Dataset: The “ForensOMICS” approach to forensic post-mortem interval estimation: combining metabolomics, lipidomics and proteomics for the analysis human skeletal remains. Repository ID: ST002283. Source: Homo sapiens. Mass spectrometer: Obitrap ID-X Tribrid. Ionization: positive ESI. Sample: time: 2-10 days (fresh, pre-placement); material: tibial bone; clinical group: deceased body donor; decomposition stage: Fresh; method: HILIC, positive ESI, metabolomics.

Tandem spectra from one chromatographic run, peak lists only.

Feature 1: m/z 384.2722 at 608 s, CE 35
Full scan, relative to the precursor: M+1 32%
64.0191, 12 | 70.0647, 28 | 72.0802, 13 | 84.0111, 12 | 117.0907, 15 | 129.1017, 14 | 195.0148, 13 | 211.1547, 27 | 293.1771, 15 | 384.2717, 100

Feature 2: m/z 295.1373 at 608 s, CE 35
65.0961, 100 | 66.9400, 94 | 117.0459, 95 | 153.8563, 87 | 167.9038, 97 | 202.0662, 93 | 222.9826, 97 | 227.7913, 99 | 249.1635, 93

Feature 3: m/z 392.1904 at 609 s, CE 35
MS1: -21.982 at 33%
80.0862, 4 | 83.0472, 4 | 88.0054, 6 | 89.0010, 4 | 100.9485, 4 | 131.9352, 5 | 152.0778, 5 | 155.9282, 4 | 301.1013, 5 | 392.1904, 100

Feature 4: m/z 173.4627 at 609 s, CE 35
56.0530, 69 | 70.0648, 100 | 101.8828, 61 | 102.9773, 85 | 161.9070, 83

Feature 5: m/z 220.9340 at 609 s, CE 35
53.2173, 32 | 54.6911, 31 | 64.4758, 29 | 90.9763, 100 | 98.8490, 31 | 115.3361, 25 | 116.8902, 26 | 141.7088, 26 | 147.7797, 26 | 173.4581, 86

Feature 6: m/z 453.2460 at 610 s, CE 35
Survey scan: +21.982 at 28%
70.0647, 100 | 127.0860, 65 | 128.9130, 36 | 308.8058, 41 | 378.2468, 44 | 453.2435, 98

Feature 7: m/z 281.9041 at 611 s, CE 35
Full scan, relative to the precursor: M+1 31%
60.5657, 39 | 63.5097, 40 | 70.1979, 39 | 90.9765, 100 | 96.4048, 38 | 138.1538, 41 | 153.3443, 39 | 159.7690, 37 | 173.4559, 48 | 173.4632, 87

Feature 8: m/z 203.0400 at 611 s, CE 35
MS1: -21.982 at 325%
57.0200, 25 | 81.0098, 25 | 120.0022, 27 | 129.8983, 23 | 203.0397, 100

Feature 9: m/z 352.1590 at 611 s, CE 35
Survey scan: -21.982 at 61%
93.8868, 7 | 119.0962, 6 | 129.8294, 6 | 175.1109, 7 | 177.0577, 5 | 265.1266, 23 | 322.1475, 13 | 339.1725, 7 | 343.3211, 7 | 352.1585, 100

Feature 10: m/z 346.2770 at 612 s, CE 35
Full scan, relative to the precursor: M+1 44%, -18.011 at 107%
75.0257, 62 | 83.1111, 35 | 93.0363, 94 | 101.9767, 30 | 304.2294, 100

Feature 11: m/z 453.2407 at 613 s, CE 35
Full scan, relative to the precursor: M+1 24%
70.0648, 100 | 103.8849, 45 | 228.1340, 60 | 251.7778, 52 | 323.8381, 47 | 331.0736, 48 | 429.0506, 60

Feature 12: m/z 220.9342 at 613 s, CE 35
67.7436, 23 | 69.6120, 23 | 70.5250, 23 | 76.6246, 23 | 82.1823, 26 | 90.9762, 100 | 96.2158, 25 | 100.1516, 24 | 139.7887, 22 | 173.4586, 55

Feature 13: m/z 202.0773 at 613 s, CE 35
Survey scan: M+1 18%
82.9159, 3 | 86.0597, 7 | 131.0808, 5 | 143.1638, 3 | 162.8923, 3 | 181.8270, 3 | 184.0108, 3 | 202.0771, 100

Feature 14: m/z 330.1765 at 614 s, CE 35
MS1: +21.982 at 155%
70.0648, 99 | 82.1009, 40 | 89.9851, 38 | 98.9837, 100 | 208.2536, 38 | 266.8041, 36

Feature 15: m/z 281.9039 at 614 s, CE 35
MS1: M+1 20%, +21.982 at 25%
56.0520, 31 | 82.9952, 31 | 90.9763, 100 | 153.8513, 32 | 182.0730, 32 | 188.1115, 34 | 209.2522, 30 | 225.1173, 34 | 273.2403, 33

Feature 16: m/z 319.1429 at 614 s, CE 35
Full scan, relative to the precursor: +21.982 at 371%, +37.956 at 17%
74.0595, 63 | 92.9801, 49 | 115.0862, 100 | 117.8506, 44 | 199.0814, 43 | 238.1183, 51

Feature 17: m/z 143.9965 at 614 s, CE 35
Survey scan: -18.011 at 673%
84.0545, 68 | 98.0958, 100 | 121.1062, 71

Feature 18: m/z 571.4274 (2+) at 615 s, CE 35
133.0853, 96 | 147.3379, 58 | 147.3484, 57 | 147.3557, 96 | 147.3668, 100 | 173.4584, 87 | 173.4660, 57 | 236.0505, 59 | 351.6958, 56 | 430.1258, 60

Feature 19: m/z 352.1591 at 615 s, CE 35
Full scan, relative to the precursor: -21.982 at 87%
62.0181, 25 | 104.1308, 28 | 171.8257, 32 | 191.8005, 33 | 235.1451, 34 | 247.0809, 28 | 352.1583, 100

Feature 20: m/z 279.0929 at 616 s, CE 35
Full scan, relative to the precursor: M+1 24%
58.5463, 22 | 109.1720, 24 | 119.8974, 22 | 130.2671, 24 | 132.5681, 28 | 133.5570, 26 | 164.9743, 24 | 173.4555, 57 | 173.4646, 100 | 239.6931, 25

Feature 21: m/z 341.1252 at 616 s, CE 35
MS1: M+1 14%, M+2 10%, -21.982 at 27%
66.0245, 5 | 153.0991, 4 | 250.1030, 21 | 273.0810, 9 | 277.1263, 100 | 341.1250, 44

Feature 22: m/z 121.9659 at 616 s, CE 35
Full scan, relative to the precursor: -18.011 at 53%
56.0173, 59 | 56.0247, 60 | 66.9249, 62 | 76.0012, 64 | 93.0568, 100 | 94.8566, 65

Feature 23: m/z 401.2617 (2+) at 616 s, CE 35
89.0594, 25 | 133.0852, 34 | 157.7536, 21 | 173.4628, 100 | 238.7335, 21 | 265.9486, 33 | 315.7209, 25 | 392.7440, 28 | 394.6277, 24 | 405.4087, 28

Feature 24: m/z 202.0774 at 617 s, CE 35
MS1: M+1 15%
53.9026, 3 | 55.9726, 3 | 87.0679, 3 | 101.9131, 3 | 202.0770, 100

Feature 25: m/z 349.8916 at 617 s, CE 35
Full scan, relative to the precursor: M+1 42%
90.9762, 100 | 151.0958, 49 | 213.1260, 31

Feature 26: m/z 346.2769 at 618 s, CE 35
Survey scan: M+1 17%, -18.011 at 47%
75.0257, 100 | 93.0362, 73 | 115.1053, 35 | 117.0727, 39 | 127.1570, 28 | 148.8669, 31 | 171.1530, 31 | 212.1555, 38 | 281.2958, 34 | 304.2298, 92

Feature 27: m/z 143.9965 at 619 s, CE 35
58.7633, 84 | 60.2137, 90 | 63.0021, 90 | 63.8116, 91 | 64.6500, 100 | 98.0958, 93 | 103.1998, 86 | 130.0386, 94

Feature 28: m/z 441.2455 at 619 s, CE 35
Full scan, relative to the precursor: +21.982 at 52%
70.0648, 54 | 129.1017, 21 | 133.9387, 16 | 149.9062, 15 | 181.0600, 19 | 203.7757, 15 | 224.9231, 14 | 226.1542, 26 | 374.4183, 15 | 441.2450, 100

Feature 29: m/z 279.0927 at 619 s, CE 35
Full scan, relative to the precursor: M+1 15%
69.5264, 27 | 71.4104, 32 | 85.3210, 28 | 94.3188, 30 | 99.6448, 29 | 121.3302, 32 | 135.4711, 27 | 173.4555, 39 | 173.4646, 83 | 194.0897, 100

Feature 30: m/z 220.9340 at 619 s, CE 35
54.2718, 14 | 77.0927, 13 | 77.4072, 10 | 78.7541, 10 | 85.4284, 10 | 90.9763, 33 | 114.3168, 10 | 163.7061, 10 | 173.4601, 100 | 175.6952, 12

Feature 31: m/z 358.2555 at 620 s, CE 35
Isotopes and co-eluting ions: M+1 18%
70.0647, 34 | 103.2350, 18 | 111.9272, 22 | 173.4599, 100 | 358.2554, 99

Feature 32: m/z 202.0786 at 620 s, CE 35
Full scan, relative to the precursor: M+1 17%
63.9998, 3 | 74.0345, 3 | 76.9227, 3 | 87.0154, 4 | 87.0356, 3 | 114.0910, 3 | 116.8855, 3 | 123.1164, 3 | 142.8595, 3 | 202.0770, 100

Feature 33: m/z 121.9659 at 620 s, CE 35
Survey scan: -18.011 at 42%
55.9182, 73 | 62.0491, 67 | 79.1049, 70 | 82.0416, 77 | 91.9211, 72 | 93.0569, 100 | 94.0648, 86

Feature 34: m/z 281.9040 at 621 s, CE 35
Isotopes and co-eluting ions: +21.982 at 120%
122.4510, 36 | 129.6405, 30 | 135.5692, 34 | 144.2823, 31 | 145.1883, 30 | 147.0532, 39 | 173.4595, 100 | 220.5860, 45

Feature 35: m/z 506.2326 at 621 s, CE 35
89.0593, 13 | 90.0326, 7 | 124.0805, 6 | 163.1556, 6 | 362.1791, 8 | 419.2024, 10 | 476.2208, 14 | 506.2322, 100

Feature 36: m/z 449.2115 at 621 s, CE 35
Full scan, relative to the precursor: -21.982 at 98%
104.9797, 8 | 232.2406, 7 | 235.2545, 9 | 314.2632, 10 | 378.1754, 8 | 385.0878, 8 | 427.8716, 7 | 438.8785, 8 | 449.2117, 100

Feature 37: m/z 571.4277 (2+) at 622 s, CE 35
133.0856, 77 | 147.3393, 60 | 147.3475, 64 | 147.3560, 86 | 147.3661, 55 | 173.4617, 100 | 176.3786, 52 | 298.5798, 45 | 408.2334, 45 | 1023.3317, 46

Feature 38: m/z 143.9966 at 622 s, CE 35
56.0088, 76 | 69.9088, 77 | 72.0807, 82 | 98.0962, 100 | 99.9359, 75

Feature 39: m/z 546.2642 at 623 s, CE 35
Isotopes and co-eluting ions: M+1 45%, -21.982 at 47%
118.9189, 3 | 193.1586, 2 | 209.0473, 3 | 261.9512, 3 | 361.1833, 3 | 447.1946, 15 | 546.2629, 100

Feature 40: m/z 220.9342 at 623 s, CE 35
90.9762, 100 | 105.0567, 32 | 211.0315, 30 | 218.2747, 28

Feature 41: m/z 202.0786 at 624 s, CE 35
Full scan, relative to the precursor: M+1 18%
54.6593, 3 | 67.1559, 3 | 75.5761, 3 | 87.5615, 3 | 89.3221, 3 | 156.8811, 4 | 165.8213, 3 | 173.4560, 6 | 173.4649, 9 | 202.0770, 100

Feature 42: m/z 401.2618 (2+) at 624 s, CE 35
89.0592, 23 | 129.1011, 14 | 173.4570, 100 | 173.4665, 52 | 189.5271, 14 | 292.9711, 15 | 294.3161, 16 | 355.7146, 18 | 490.2956, 19 | 756.5189, 18

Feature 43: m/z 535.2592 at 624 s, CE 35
79.0104, 3 | 89.0593, 5 | 133.0852, 4 | 134.1678, 2 | 172.1643, 2 | 221.1383, 2 | 336.1620, 6 | 362.1800, 6 | 419.2009, 5 | 535.2588, 100

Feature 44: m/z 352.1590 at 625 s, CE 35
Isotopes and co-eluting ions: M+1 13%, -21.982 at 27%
63.9361, 15 | 100.0573, 16 | 106.8763, 20 | 117.1545, 16 | 217.8253, 17 | 237.0946, 23 | 275.9715, 17 | 296.2717, 16 | 322.1471, 25 | 352.1581, 100

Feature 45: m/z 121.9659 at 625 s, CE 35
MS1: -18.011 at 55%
53.1673, 80 | 61.1306, 93 | 61.9436, 100 | 65.7480, 92 | 67.3633, 92 | 84.2224, 92 | 116.5756, 97 | 120.1744, 94

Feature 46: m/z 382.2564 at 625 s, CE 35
70.0648, 45 | 100.9527, 25 | 115.0749, 25 | 203.9168, 22 | 216.7751, 20 | 267.2884, 23 | 382.2555, 100

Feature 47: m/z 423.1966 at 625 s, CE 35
89.0594, 23 | 98.9029, 11 | 98.9079, 11 | 127.1707, 11 | 218.0811, 12 | 220.1041, 11 | 325.2526, 11 | 423.1960, 100

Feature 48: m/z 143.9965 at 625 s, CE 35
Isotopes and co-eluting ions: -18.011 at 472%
50.9717, 74 | 53.8929, 69 | 72.0801, 90 | 84.0805, 100 | 84.9595, 81 | 98.0960, 82 | 123.8692, 64

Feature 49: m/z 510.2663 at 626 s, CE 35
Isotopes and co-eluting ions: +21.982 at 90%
70.0648, 35 | 78.0784, 35 | 127.0858, 41 | 155.0812, 40 | 170.9054, 34 | 246.8141, 35 | 335.9652, 32 | 344.0047, 35 | 478.3489, 33 | 510.2665, 100

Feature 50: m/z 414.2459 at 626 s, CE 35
84.0806, 40 | 84.8955, 34 | 129.1019, 100 | 184.9259, 26 | 303.0074, 29 | 387.8448, 28

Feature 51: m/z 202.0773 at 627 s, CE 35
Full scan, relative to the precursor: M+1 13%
74.9045, 3 | 83.9808, 4 | 102.0908, 5 | 127.1398, 3 | 202.0771, 100

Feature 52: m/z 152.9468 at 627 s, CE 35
74.9347, 57 | 108.0441, 100 | 126.0544, 70

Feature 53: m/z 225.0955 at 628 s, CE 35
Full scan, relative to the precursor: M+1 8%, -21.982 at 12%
55.9536, 18 | 93.1219, 21 | 129.9674, 19 | 225.0952, 100

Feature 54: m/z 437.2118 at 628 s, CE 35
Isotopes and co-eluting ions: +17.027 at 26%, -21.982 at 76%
69.9853, 28 | 70.9723, 29 | 84.0988, 31 | 108.0258, 30 | 144.9830, 27 | 164.1480, 28 | 173.9922, 32 | 192.8190, 34 | 225.1008, 31 | 437.2100, 100

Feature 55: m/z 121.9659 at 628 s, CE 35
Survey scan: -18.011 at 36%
85.9103, 89 | 111.8509, 100

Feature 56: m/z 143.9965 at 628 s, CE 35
54.9712, 78 | 84.0807, 89 | 84.9595, 86 | 85.9310, 86 | 88.0532, 69 | 105.0137, 67 | 112.0327, 71 | 116.9714, 100 | 139.8315, 81

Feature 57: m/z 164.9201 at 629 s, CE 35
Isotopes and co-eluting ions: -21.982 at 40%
52.9768, 77 | 79.0769, 100 | 82.0691, 78 | 161.9782, 80

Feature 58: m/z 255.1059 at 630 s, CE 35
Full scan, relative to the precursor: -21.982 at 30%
79.0394, 16 | 106.5523, 16 | 144.4751, 17 | 147.3428, 21 | 147.3525, 26 | 147.3623, 33 | 147.3720, 23 | 147.3795, 18 | 173.4584, 33 | 255.1058, 100

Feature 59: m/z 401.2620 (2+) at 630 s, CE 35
133.0855, 27 | 135.6984, 21 | 159.7522, 20 | 173.4557, 86 | 173.4657, 100 | 235.3107, 22 | 263.7906, 24 | 382.4969, 28 | 388.7525, 26 | 558.4872, 30

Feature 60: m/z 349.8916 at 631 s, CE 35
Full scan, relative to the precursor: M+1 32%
88.9218, 38 | 90.9763, 100 | 116.1302, 31 | 151.0963, 46 | 201.0967, 31 | 273.1695, 34 | 310.1244, 33

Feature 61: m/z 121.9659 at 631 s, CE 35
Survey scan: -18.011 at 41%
90.9341, 86 | 93.0569, 100

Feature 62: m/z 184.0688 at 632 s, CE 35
58.0649, 100 | 65.0304, 49 | 75.9206, 49 | 81.9859, 51 | 101.9490, 46 | 113.1075, 56 | 118.0404, 44 | 142.0467, 49 | 179.1773, 52

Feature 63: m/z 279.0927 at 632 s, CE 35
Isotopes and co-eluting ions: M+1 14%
75.3516, 37 | 108.7477, 36 | 144.5547, 39 | 147.3394, 45 | 147.3495, 66 | 147.3591, 100 | 147.3678, 57 | 147.3773, 38 | 173.4639, 73 | 221.1961, 37

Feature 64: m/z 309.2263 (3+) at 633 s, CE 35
164.5143, 31 | 173.4567, 100 | 173.4657, 78 | 229.1421, 33 | 276.4121, 40 | 313.9261, 36 | 410.7776, 44 | 495.1574, 41 | 614.4038, 42 | 730.4293, 44

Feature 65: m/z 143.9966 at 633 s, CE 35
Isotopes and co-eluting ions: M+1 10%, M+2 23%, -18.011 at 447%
68.6231, 77 | 69.8631, 81 | 72.0805, 100 | 74.9769, 83 | 76.2196, 82 | 81.7988, 88 | 90.4606, 90 | 99.6858, 86 | 107.6847, 87 | 137.4219, 97

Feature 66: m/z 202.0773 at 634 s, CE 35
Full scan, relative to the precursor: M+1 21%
66.9347, 3 | 80.8998, 3 | 88.9469, 3 | 119.0258, 3 | 202.0770, 100

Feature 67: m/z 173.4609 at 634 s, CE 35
55.0309, 98 | 75.9244, 90 | 98.0514, 100 | 99.8896, 98 | 102.9308, 85 | 103.0233, 96 | 129.0842, 86

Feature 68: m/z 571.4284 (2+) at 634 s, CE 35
133.0854, 33 | 173.4637, 100 | 177.1121, 19 | 259.6303, 18 | 264.9398, 18 | 357.5924, 20 | 465.6595, 21 | 509.6914, 21 | 579.2523, 19 | 995.0701, 18

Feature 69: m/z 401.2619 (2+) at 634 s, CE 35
89.0593, 67 | 147.3421, 62 | 147.3524, 87 | 147.3619, 97 | 147.3725, 60 | 173.4567, 96 | 173.4640, 100 | 497.0132, 58 | 555.4853, 61 | 622.6064, 59

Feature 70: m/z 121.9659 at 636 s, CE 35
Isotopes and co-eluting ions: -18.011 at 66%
51.7607, 89 | 52.3046, 82 | 53.7232, 100 | 61.9809, 80 | 65.8202, 82 | 68.8102, 79 | 85.9590, 84 | 101.3386, 87

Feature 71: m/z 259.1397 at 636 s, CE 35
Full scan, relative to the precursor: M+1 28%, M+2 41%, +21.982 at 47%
66.0787, 31 | 76.0463, 31 | 86.0596, 100 | 93.0758, 35 | 105.0461, 36 | 112.0730, 35 | 114.0439, 37 | 188.1025, 100

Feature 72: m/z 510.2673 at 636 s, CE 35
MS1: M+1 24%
70.0648, 37 | 90.9155, 18 | 127.0861, 44 | 155.0806, 22 | 168.1498, 20 | 186.1232, 31 | 510.2667, 100

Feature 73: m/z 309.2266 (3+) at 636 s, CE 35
160.1327, 21 | 173.4593, 100 | 201.2817, 13 | 211.1469, 13 | 231.1042, 14 | 265.8171, 13 | 280.9546, 13 | 399.6625, 14 | 400.9175, 14 | 712.9160, 14

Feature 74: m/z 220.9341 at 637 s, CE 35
59.4693, 18 | 64.3353, 21 | 76.7547, 17 | 77.0777, 18 | 83.0289, 18 | 90.9763, 100 | 92.7728, 18 | 97.5192, 22 | 98.8001, 17 | 173.4596, 70

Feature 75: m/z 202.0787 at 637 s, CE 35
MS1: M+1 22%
74.6171, 3 | 79.4429, 3 | 89.7605, 3 | 103.5057, 3 | 120.9207, 3 | 160.8220, 3 | 173.4594, 17 | 202.0770, 100

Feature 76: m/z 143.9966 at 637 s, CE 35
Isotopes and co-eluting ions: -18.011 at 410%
50.0784, 82 | 55.9930, 100 | 58.0648, 91 | 63.0737, 86 | 71.0151, 78 | 98.0961, 97 | 136.1508, 88

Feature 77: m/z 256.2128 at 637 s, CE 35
89.0592, 84 | 101.0706, 100 | 112.1114, 65 | 129.1381, 80 | 134.8948, 56 | 172.1440, 63 | 199.9029, 57 | 252.9665, 61

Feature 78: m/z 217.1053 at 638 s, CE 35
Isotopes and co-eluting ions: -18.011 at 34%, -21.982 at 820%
74.9358, 40 | 80.9476, 93 | 83.9664, 30 | 94.8691, 37 | 98.0297, 43 | 105.1185, 32 | 123.9232, 33 | 155.0705, 41 | 196.8329, 34 | 217.1045, 100

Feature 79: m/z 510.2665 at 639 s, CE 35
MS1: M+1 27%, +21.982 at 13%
70.0648, 57 | 89.0593, 27 | 127.0860, 64 | 155.0811, 34 | 196.9787, 23 | 235.0206, 23 | 265.1740, 28 | 369.2341, 23 | 420.3831, 26 | 510.2662, 100

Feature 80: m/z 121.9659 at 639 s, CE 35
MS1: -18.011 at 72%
75.0452, 64 | 93.0566, 100

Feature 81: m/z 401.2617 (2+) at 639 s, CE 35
89.0592, 27 | 133.0858, 27 | 169.9008, 21 | 173.4551, 48 | 173.4648, 100 | 201.2814, 21 | 326.9822, 21 | 404.5233, 23 | 439.0558, 22 | 695.1198, 22

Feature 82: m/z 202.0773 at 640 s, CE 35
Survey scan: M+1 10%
64.0010, 3 | 75.0904, 3 | 85.9736, 3 | 95.0846, 3 | 160.0865, 3 | 184.9571, 3 | 202.0770, 100

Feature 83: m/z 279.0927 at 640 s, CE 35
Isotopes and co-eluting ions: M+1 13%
74.8922, 74 | 76.9483, 100 | 77.0235, 83 | 77.9300, 79 | 142.1847, 88 | 149.9281, 99 | 157.8510, 83 | 271.7195, 91

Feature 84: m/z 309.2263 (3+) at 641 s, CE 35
160.1323, 84 | 164.8186, 39 | 173.4564, 100 | 173.4660, 98 | 207.3830, 40 | 237.1424, 43 | 246.2965, 39 | 296.6532, 40 | 354.9804, 42 | 795.9153, 48

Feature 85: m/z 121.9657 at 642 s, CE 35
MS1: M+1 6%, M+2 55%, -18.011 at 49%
79.9578, 56 | 80.0493, 58 | 93.0570, 100 | 94.0647, 67 | 95.9389, 51

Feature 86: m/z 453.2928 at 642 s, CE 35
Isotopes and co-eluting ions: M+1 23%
70.0647, 15 | 89.0592, 14 | 130.9392, 10 | 169.9290, 12 | 176.0094, 13 | 186.0257, 10 | 240.9619, 12 | 268.1758, 18 | 360.0428, 10 | 453.2926, 100

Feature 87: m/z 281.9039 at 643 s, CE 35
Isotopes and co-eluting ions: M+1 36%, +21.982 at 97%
90.9761, 100 | 194.7912, 74 | 234.8542, 78

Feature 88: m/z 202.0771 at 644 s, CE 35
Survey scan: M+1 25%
65.0809, 4 | 70.0648, 3 | 133.9480, 3 | 139.0747, 3 | 165.0785, 3 | 183.9388, 4 | 185.2369, 3 | 202.0771, 100

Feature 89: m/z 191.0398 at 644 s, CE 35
53.9561, 54 | 58.0648, 100 | 59.0154, 53 | 191.0393, 65

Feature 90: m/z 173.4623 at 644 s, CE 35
52.9390, 100 | 69.8163, 84 | 79.3332, 90 | 83.1413, 82 | 92.5415, 74 | 95.5848, 84 | 123.8500, 76 | 159.0017, 89 | 166.5258, 83 | 173.4648, 91

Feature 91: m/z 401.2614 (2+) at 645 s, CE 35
133.0856, 19 | 156.4153, 14 | 163.8430, 14 | 173.4535, 22 | 173.4628, 100 | 196.7425, 16 | 240.1656, 14 | 270.9673, 16 | 301.0201, 16 | 622.6901, 18

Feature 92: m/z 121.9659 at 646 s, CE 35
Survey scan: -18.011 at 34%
93.0570, 92 | 94.0646, 100 | 107.0712, 80 | 110.9277, 83

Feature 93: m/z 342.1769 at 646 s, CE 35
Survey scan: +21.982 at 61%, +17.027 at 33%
70.0648, 65 | 87.0436, 45 | 115.1020, 37 | 127.0862, 100 | 145.0929, 35 | 155.0810, 39

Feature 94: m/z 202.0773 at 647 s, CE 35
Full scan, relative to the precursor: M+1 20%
52.0115, 3 | 72.0804, 11 | 81.9689, 3 | 125.8781, 4 | 185.1634, 4 | 202.0771, 100

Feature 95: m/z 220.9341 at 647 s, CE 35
56.3516, 20 | 62.7116, 20 | 67.0931, 19 | 89.2354, 21 | 90.9762, 100 | 106.6337, 21 | 112.1776, 25 | 117.5929, 21 | 148.4478, 23 | 173.4596, 80

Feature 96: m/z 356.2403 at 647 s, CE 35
69.9791, 21 | 70.0648, 48 | 75.0342, 21 | 95.9972, 25 | 106.0628, 23 | 114.1460, 21 | 173.7986, 19 | 339.2130, 39 | 356.2397, 100

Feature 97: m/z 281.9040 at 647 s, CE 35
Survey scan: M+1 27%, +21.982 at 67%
75.8796, 39 | 79.0284, 33 | 90.9762, 100 | 100.9044, 36 | 222.1413, 38 | 267.3152, 35

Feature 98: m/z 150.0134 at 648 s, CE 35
62.9814, 100 | 74.1035, 31 | 117.0946, 29 | 120.0027, 48

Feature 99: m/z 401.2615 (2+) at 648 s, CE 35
89.0594, 72 | 147.3430, 53 | 147.3524, 82 | 147.3603, 100 | 147.3697, 80 | 173.4605, 98 | 409.7612, 47 | 415.6573, 46 | 537.8218, 56 | 554.7103, 52

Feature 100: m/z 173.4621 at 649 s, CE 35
53.9463, 84 | 55.9709, 93 | 78.0314, 93 | 113.1000, 100
